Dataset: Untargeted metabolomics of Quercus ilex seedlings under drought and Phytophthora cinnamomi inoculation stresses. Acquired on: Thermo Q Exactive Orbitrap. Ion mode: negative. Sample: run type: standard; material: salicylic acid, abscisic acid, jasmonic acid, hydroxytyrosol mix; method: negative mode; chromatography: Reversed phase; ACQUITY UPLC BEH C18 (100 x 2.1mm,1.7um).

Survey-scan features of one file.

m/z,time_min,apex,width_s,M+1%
246.9359,12.78,2.6e5,142,-
436.8764,12.78,2.4e5,211,-
681.8233,12.78,2.4e5,25,-
246.8942,12.78,1.6e5,38,-
212.9788,12.78,1.5e5,31,-
590.9015,12.78,1.3e5,11,-
742.7682,12.78,1.3e5,6,-
172.9292,12.78,9.7e4,7,-
130.9835,12.79,2.5e5,39,-
256.9303,12.79,2.1e5,91,-
131.0197,12.79,1.7e5,37,-
628.8724,12.79,1.6e5,33,-
180.9809,12.79,1.4e5,9,-
134.8750,12.79,1.4e5,7,-
398.8850,12.79,1.3e5,10,-
179.0347,12.79,1.2e5,23,-
214.9337,12.80,5.7e5,113,-
266.9044,12.80,2.7e5,44,-
668.7651,12.80,2.2e5,63,-
425.9091,12.80,2.1e5,111,-
599.8624,12.80,1.8e5,19,-
412.8815,12.80,1.4e5,9,-
349.2410,12.80,1.4e5,7,-
325.9059,12.80,1.3e5,10,-
117.9189,12.80,1.2e5,8,-
674.7811,12.82,2.0e5,33,-
448.9095,12.82,1.7e5,7,-
98.9067,12.82,1.7e5,22,-
802.7559,12.82,1.6e5,11,-
118.0296,12.82,1.5e5,23,-
370.8857,12.82,1.5e5,15,-
604.8706,12.82,1.4e5,13,-
207.9673,12.83,3.3e5,95,-
500.8636,12.83,2.5e5,46,-
248.9724,12.83,2.4e5,10,-
112.4170,12.83,1.9e5,6,-
516.8961,12.83,1.3e5,17,-
470.8198,12.83,1.3e5,9,-
99.0062,12.84,1.1e6,181,-
228.9631,12.84,5.5e5,80,-
382.9248,12.84,1.4e5,33,-
606.8468,12.84,1.4e5,4,-
596.8529,12.84,1.3e5,11,-
232.9319,12.86,5.2e5,115,-
166.9610,12.86,3.8e5,108,-
255.9294,12.86,3.1e5,96,-
474.8517,12.86,3.0e5,53,-
450.9124,12.86,1.2e5,8,-
275.9543,12.86,1.1e5,4,-
511.8549,12.87,3.1e5,60,-
469.8532,12.87,2.0e5,14,-
172.9409,12.87,1.6e5,13,-
181.0715,12.87,1.4e5,26,-
650.8392,12.87,1.2e5,4,-
445.8537,12.87,9.8e4,11,-
600.8289,12.88,7.7e5,76,-
144.9990,12.88,7.2e5,69,-
368.9186,12.88,4.8e5,86,-
578.8464,12.88,2.5e5,46,-
246.9597,12.88,2.3e5,50,-
540.8530,12.88,1.2e5,12,-
84.9906,12.90,5.3e5,165,-
579.8423,12.90,3.9e5,74,-
248.9732,12.90,2.4e5,8,-
798.7727,12.90,1.6e5,26,-
334.9063,12.90,1.2e5,7,-
444.8922,12.90,1.1e5,7,-
158.9818,12.90,9.6e4,5,-
146.9462,12.91,3.9e5,55,-
571.8338,12.91,2.4e5,23,-
136.9828,12.91,2.2e5,66,-
534.8573,12.91,2.1e5,21,-
374.8721,12.91,1.5e5,10,-
148.9387,12.91,1.1e5,7,-
303.9128,12.91,1.1e5,5,-
464.8535,12.93,8.2e5,84,-
537.8406,12.93,2.9e5,15,-
508.8467,12.93,2.9e5,35,-
536.8241,12.93,1.8e5,14,-
715.8166,12.93,1.8e5,17,-
180.9810,12.93,1.5e5,15,-
467.8351,12.93,1.1e5,15,-
399.8481,12.93,1.1e5,6,-
306.8974,12.94,9.1e5,81,-
510.8591,12.94,6.8e5,69,-
442.8934,12.94,3.6e5,167,-
736.8032,12.94,3.4e5,67,-
214.9105,12.94,2.6e5,68,-
469.8788,12.94,2.5e5,71,-
820.7557,12.94,2.3e5,37,-
532.8411,12.95,9.2e5,84,-
662.7997,12.95,5.7e5,59,-
494.8440,12.95,4.0e5,33,-
244.8971,12.95,3.7e5,90,-
504.8434,12.95,3.0e5,27,-
516.8255,12.95,2.0e5,34,-
238.9100,12.95,2.0e5,49,-
148.9495,12.95,1.9e5,68,-
742.7680,12.95,1.1e5,5,-
740.7852,12.97,4.3e5,90,-
730.7874,12.97,3.0e5,33,-
562.8306,12.97,2.1e5,41,-
358.8687,12.97,2.0e5,7,-
314.8818,12.97,1.5e5,17,-
113.9260,12.97,1.5e5,5,-
594.8120,12.98,7.0e5,55,-
112.4222,12.98,2.9e5,19,-
102.9334,12.98,2.8e5,107,-
288.8868,12.98,2.5e5,51,-
325.9059,12.98,1.4e5,11,-
426.8558,12.99,5.0e5,49,-
404.8730,12.99,2.0e5,8,-
724.7692,12.99,1.9e5,16,-
646.7824,12.99,1.8e5,8,-
572.8506,12.99,1.6e5,140,-
521.8615,12.99,1.3e5,7,-
210.9497,13.01,4.3e5,96,-
604.8106,13.01,3.0e5,12,-
400.9085,13.01,2.7e5,55,-
510.8081,13.01,2.7e5,19,-
666.8402,13.01,1.8e5,14,-
746.7526,13.01,1.6e5,8,-
616.7931,13.01,1.5e5,5,-
458.8367,13.02,9.5e5,47,-
146.9972,13.02,4.7e5,152,-
808.7724,13.02,4.1e5,71,-
332.9214,13.02,3.2e5,54,-
165.9601,13.02,3.2e5,101,-
148.9186,13.02,2.9e5,108,-
539.8318,13.02,2.0e5,11,-
143.9517,13.02,1.7e5,15,-
600.7779,13.02,1.6e5,13,-
362.9018,13.03,1.0e6,49,-
192.9285,13.03,8.9e5,390,-
526.8241,13.03,8.7e5,69,-
672.7978,13.03,4.3e5,39,-
650.8163,13.03,3.9e5,16,-
91.4602,13.03,2.7e5,20,-
338.8867,13.03,2.4e5,17,-
314.9234,13.03,2.2e5,76,-
592.8363,13.03,2.1e5,14,-
678.7671,13.03,1.9e5,14,-
170.9103,13.03,1.9e5,108,-
802.7556,13.03,1.9e5,8,-
573.8254,13.03,1.4e5,15,-
430.8762,13.03,1.4e5,16,-
576.8627,13.05,1.0e6,118,-
582.8295,13.05,6.4e5,17,-
436.8549,13.05,3.5e5,32,-
734.7690,13.05,2.5e5,14,-
578.7958,13.05,2.2e5,49,-
660.8235,13.05,1.8e5,9,-
244.9777,13.05,1.3e5,13,-
870.7440,13.05,1.3e5,11,-
262.9113,13.06,4.4e5,113,-
96.9661,13.06,3.9e5,74,-
656.7826,13.06,3.1e5,18,-
356.9233,13.06,2.7e5,12,-
576.8122,13.06,2.6e5,12,-
334.8691,13.06,2.4e5,25,-
774.8078,13.06,1.6e5,8,-
505.8379,13.06,1.5e5,8,-
814.7396,13.06,1.4e5,8,-
294.9015,13.06,1.1e5,11,-
534.8363,13.06,1.1e5,7,-
514.8413,13.08,1.1e6,12,-
394.8901,13.08,7.3e5,169,-
520.8067,13.08,5.6e5,12,-
588.7955,13.08,5.1e5,12,-
470.8709,13.08,3.7e5,26,-
174.9478,13.08,2.6e5,24,-
706.8200,13.08,2.6e5,14,-
474.8118,13.08,1.7e5,9,-
310.8794,13.09,1.1e6,12,-
570.8457,13.09,3.8e5,11,-
638.8328,13.09,3.6e5,11,-
384.8320,13.09,3.5e5,12,-
502.8587,13.09,3.3e5,11,-
270.8992,13.09,3.0e5,11,-
524.8487,13.09,2.9e5,12,-
644.7981,13.09,2.2e5,11,-
509.8788,13.09,1.8e5,9,-
610.7843,13.09,1.7e5,9,-
394.8525,13.09,1.6e5,11,-
138.8599,13.09,1.3e5,13,-
672.7531,13.09,1.3e5,5,-
493.1874,13.09,1.2e5,7,-
368.8674,13.10,9.5e5,19,-
146.9232,13.10,6.7e5,113,-
326.9030,13.10,5.8e5,42,-
452.8197,13.10,5.8e5,13,-
404.8821,13.10,5.7e5,132,21
462.8784,13.10,4.0e5,27,-
288.9360,13.10,3.8e5,21,-
424.8724,13.10,3.3e5,12,-
130.9657,13.10,2.7e5,16,-
488.8269,13.10,2.7e5,16,-
666.7818,13.10,2.4e5,10,-
530.8150,13.10,2.3e5,13,-
536.8331,13.10,2.2e5,9,-
